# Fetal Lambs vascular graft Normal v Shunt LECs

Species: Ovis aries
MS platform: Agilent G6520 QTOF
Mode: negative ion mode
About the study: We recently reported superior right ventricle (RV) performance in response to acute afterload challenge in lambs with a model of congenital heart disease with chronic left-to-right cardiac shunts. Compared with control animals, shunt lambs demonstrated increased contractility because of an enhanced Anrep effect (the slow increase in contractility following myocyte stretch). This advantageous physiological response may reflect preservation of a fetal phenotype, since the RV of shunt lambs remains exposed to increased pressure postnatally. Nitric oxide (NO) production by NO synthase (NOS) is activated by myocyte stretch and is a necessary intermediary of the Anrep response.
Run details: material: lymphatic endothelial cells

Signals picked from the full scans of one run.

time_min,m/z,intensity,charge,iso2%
0.95,352.850,8.7e2,-,-
0.97,412.842,1.2e3,-,-
0.97,486.941,9.1e2,-,-
0.97,301.215,8.8e2,-,-
0.97,396.213,8.2e2,-,-
0.98,194.937,1.4e3,-,-
1.00,323.006,1.3e3,-,-
1.00,434.889,1.0e3,-,-
1.00,130.995,9.6e2,-,-
1.00,342.964,8.4e2,-,-
1.03,254.901,1.6e3,-,-
1.03,243.968,1.6e3,-,-
1.03,203.005,1.5e3,-,-
1.03,247.057,1.3e3,-,-
1.03,396.853,8.1e2,-,-
1.05,192.884,1.6e3,-,-
1.05,807.990,1.2e3,-,-
1.05,161.000,8.5e2,-,-
1.05,241.972,8.1e2,-,-
1.07,121.036,1.5e3,-,-
1.07,484.931,8.4e2,-,-
1.07,363.008,8.1e2,-,-
1.07,230.982,8.0e2,-,-
1.08,484.943,1.1e3,-,-
1.08,130.992,9.6e2,-,-
1.08,448.890,9.5e2,-,-
1.10,258.925,1.0e3,-,-
1.12,177.042,1.1e3,-,-
1.12,330.980,8.6e2,-,-
1.17,424.835,1.1e3,-,-
1.17,336.896,8.3e2,-,-
1.18,277.204,9.5e2,-,-
1.18,258.918,8.7e2,-,-
1.18,317.079,8.6e2,-,-
1.20,201.111,1.5e3,-,-
1.20,881.024,1.5e3,-,-
1.22,440.932,8.8e2,-,-
1.22,484.936,8.5e2,1,-
1.22,470.890,8.3e2,-,-
1.22,418.888,8.1e2,-,-
